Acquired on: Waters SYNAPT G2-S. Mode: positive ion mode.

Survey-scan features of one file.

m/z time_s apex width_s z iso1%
603.404 1275 4.4e2 7 - -
507.117 1275 3.0e2 5 - -
404.809 1276 3.1e2 5 - -
570.457 1276 3.0e2 3 - -
482.405 1276 3.6e2 1 - -
551.387 1276 6.0e2 3 - -
546.351 1276 4.2e2 3 1 27
348.326 1276 3.9e2 4 - -
504.324 1276 3.2e2 8 - -
303.739 1276 3.1e2 3 - -
444.353 1277 4.7e2 1 - -
332.228 1277 4.0e2 3 - -
595.366 1277 4.1e2 2 - -
474.326 1277 3.7e2 10 - -
603.397 1277 3.0e2 3 - -
427.406 1277 3.0e2 2 - -
544.306 1277 3.8e2 3 - -
451.322 1277 5.3e2 2 - -
404.309 1277 4.2e2 2 - -
639.384 1277 4.1e2 2 - -
301.289 1277 5.4e2 2 - -
357.070 1277 3.9e2 2 - -
551.391 1278 4.4e2 2 - -
310.333 1278 3.2e2 1 - -
372.103 1278 4.1e2 8 - -
256.968 1278 3.1e2 1 - -
149.060 1278 3.8e2 2 - -
395.765 1278 3.9e2 3 - -
563.347 1279 3.2e2 7 - -
346.308 1279 3.0e2 2 - -
546.354 1279 4.4e2 4 - -
427.074 1279 3.3e2 5 - -
300.291 1279 3.2e2 7 - -
372.758 1279 6.0e2 3 - -
407.222 1279 5.8e2 9 - -
297.048 1279 3.6e2 3 - -
388.252 1279 3.4e2 1 - -
551.890 1279 3.6e2 3 - -
224.064 1280 3.2e2 2 - -
268.264 1280 5.4e2 4 - -
353.060 1280 3.9e2 3 - -
552.375 1280 3.2e2 2 - -
348.326 1280 3.2e2 5 - -
588.372 1280 3.5e2 4 - -
363.289 1280 3.4e2 5 - -
158.013 1281 3.8e2 6 - -
158.999 1283 3.4e2 4 - -
404.304 1283 3.8e2 2 - -
305.246 1283 3.3e2 5 - -
540.446 1284 5.2e2 4 - -
433.257 1284 4.8e2 7 - -
639.387 1284 3.9e2 6 - -
559.386 1284 5.8e2 7 - -
170.129 1284 5.5e2 2 - -
551.339 1284 4.6e2 5 - -
746.561 1284 3.2e2 2 - -
469.121 1284 3.1e2 6 - -
550.334 1284 3.7e2 1 - -
397.300 1284 3.5e2 3 - -
336.351 1284 3.1e2 2 - -
158.997 1285 4.0e2 1 - -
466.817 1285 3.8e2 2 - -
584.472 1285 3.8e2 7 - -
603.404 1285 3.6e2 6 - -
341.273 1285 5.3e2 2 - -
370.294 1285 3.7e2 5 - -
453.425 1286 5.5e2 2 - -
452.821 1286 3.4e2 2 - -
507.115 1286 3.4e2 3 - -
563.348 1286 4.0e2 5 - -
336.228 1286 3.5e2 1 - -
500.280 1286 3.4e2 6 - -
270.315 1286 3.3e2 2 - -
457.344 1286 3.1e2 2 - -
503.324 1286 3.8e2 2 - -
391.342 1286 3.7e2 11 - -
545.401 1286 3.1e2 4 - -
317.700 1287 3.9e2 1 - -
297.082 1287 5.0e2 5 - -
404.309 1287 4.7e2 2 - -
297.045 1287 3.8e2 6 - -
229.051 1287 3.0e2 2 - -
639.389 1287 3.6e2 4 - -
661.310 1287 3.9e2 1 1 45
479.262 1287 3.0e2 4 - -
551.337 1288 5.1e2 4 1 44
395.760 1288 4.6e2 3 - -
372.106 1288 4.5e2 3 - -
504.325 1288 3.5e2 4 - -
468.124 1288 3.6e2 2 - -
337.358 1288 5.1e2 8 - -
426.078 1288 4.9e2 2 - -
550.319 1288 4.4e2 4 - -
381.802 1288 3.9e2 3 - -
562.317 1288 3.4e2 7 - -
507.336 1288 3.3e2 2 - -
588.378 1289 5.1e2 8 - -
614.489 1289 5.1e2 2 - -
551.390 1289 4.3e2 5 2 63
581.155 1289 4.1e2 2 - -
332.229 1289 3.1e2 2 - -
603.406 1289 3.2e2 6 - -
434.249 1289 3.1e2 1 - -
570.458 1289 5.8e2 5 - -
251.023 1289 3.5e2 1 - -
256.966 1290 4.6e2 6 - -
570.450 1290 3.2e2 3 - -
382.303 1290 3.2e2 3 - -
223.028 1290 3.1e2 5 - -
584.477 1290 3.2e2 4 - -
279.094 1290 5.7e2 8 - -
454.429 1290 3.6e2 1 - -
59.061 1290 4.3e2 4 - -
507.346 1290 3.0e2 4 - -
356.074 1291 4.2e2 1 - -
519.316 1291 3.9e2 4 - -
545.408 1291 3.7e2 4 - -
614.483 1291 5.9e2 14 - -
433.258 1291 4.8e2 3 - -
588.385 1291 3.7e2 5 - -
549.329 1291 4.6e2 10 - -
625.246 1291 4.3e2 4 - -
458.352 1291 3.4e2 3 - -
433.252 1291 5.9e2 2 - -
503.322 1291 3.4e2 8 - -
657.218 1291 4.9e2 9 - -
410.285 1291 4.8e2 2 - -
466.819 1291 3.1e2 8 - -
474.326 1292 4.7e2 2 - -
381.803 1292 4.7e2 2 2 45
341.276 1292 4.3e2 3 - -
404.811 1292 4.3e2 2 - -
297.083 1292 5.0e2 3 - -
281.297 1292 4.6e2 3 - -
559.384 1292 4.6e2 4 - -
454.431 1292 4.2e2 2 - -
268.264 1293 4.6e2 2 - -
639.384 1293 4.3e2 9 - -
341.270 1293 4.3e2 2 - -
270.218 1293 3.3e2 2 - -
503.325 1293 3.3e2 3 - -
657.211 1293 3.1e2 2 - -
294.694 1293 3.5e2 2 - -
434.098 1293 3.2e2 5 - -
550.313 1293 5.2e2 2 - -
426.076 1293 4.5e2 4 - -
445.120 1293 3.2e2 8 - -
329.250 1293 3.1e2 2 - -
357.069 1293 5.2e2 2 - -
584.472 1293 3.7e2 10 - -
746.562 1293 3.2e2 8 1 66
341.274 1294 3.4e2 1 - -
260.165 1294 3.0e2 6 - -
397.298 1294 4.0e2 6 - -
603.400 1294 3.0e2 9 - -
332.228 1294 3.0e2 7 - -
433.093 1295 3.8e2 4 - -
466.814 1295 3.0e2 1 - -
381.799 1295 4.6e2 3 - -
546.349 1295 3.7e2 3 - -
434.237 1295 6.0e2 3 - -
382.291 1295 4.3e2 10 - -
434.254 1295 3.2e2 3 - -
451.822 1295 3.0e2 4 - -
634.389 1295 3.0e2 6 - -
279.093 1297 6.0e2 4 - -
490.414 1297 4.4e2 6 - -
452.820 1297 3.7e2 3 - -
551.383 1297 3.5e2 4 - -
310.331 1297 3.1e2 5 - -
429.092 1297 3.8e2 1 - -
388.254 1297 3.5e2 5 - -
496.421 1298 5.6e2 3 - -
391.341 1298 3.0e2 3 - -
452.320 1298 6.1e2 11 - -
433.259 1298 4.5e2 5 - -
329.251 1298 3.8e2 5 - -
395.102 1298 5.5e2 10 - -
395.763 1298 4.5e2 3 - -
563.347 1298 4.3e2 3 - -
333.329 1298 3.3e2 3 - -
519.321 1299 6.1e2 9 - -
374.257 1299 3.7e2 6 - -
614.477 1299 3.1e2 1 - -
381.803 1299 3.5e2 3 2 72
283.049 1299 4.6e2 2 - -
347.312 1299 3.5e2 2 - -
658.219 1299 3.3e2 6 - -
381.798 1299 3.0e2 2 - -
683.413 1299 3.6e2 2 - -
355.368 1299 3.5e2 3 - -
317.198 1300 5.8e2 5 - -
551.391 1300 3.6e2 3 - -
270.314 1300 3.3e2 1 - -
129.103 1300 3.0e2 5 - -
434.245 1300 5.4e2 2 - -
546.353 1300 3.8e2 2 - -
657.223 1300 3.3e2 3 - -
397.299 1300 3.3e2 4 - -
507.320 1300 4.4e2 2 - -
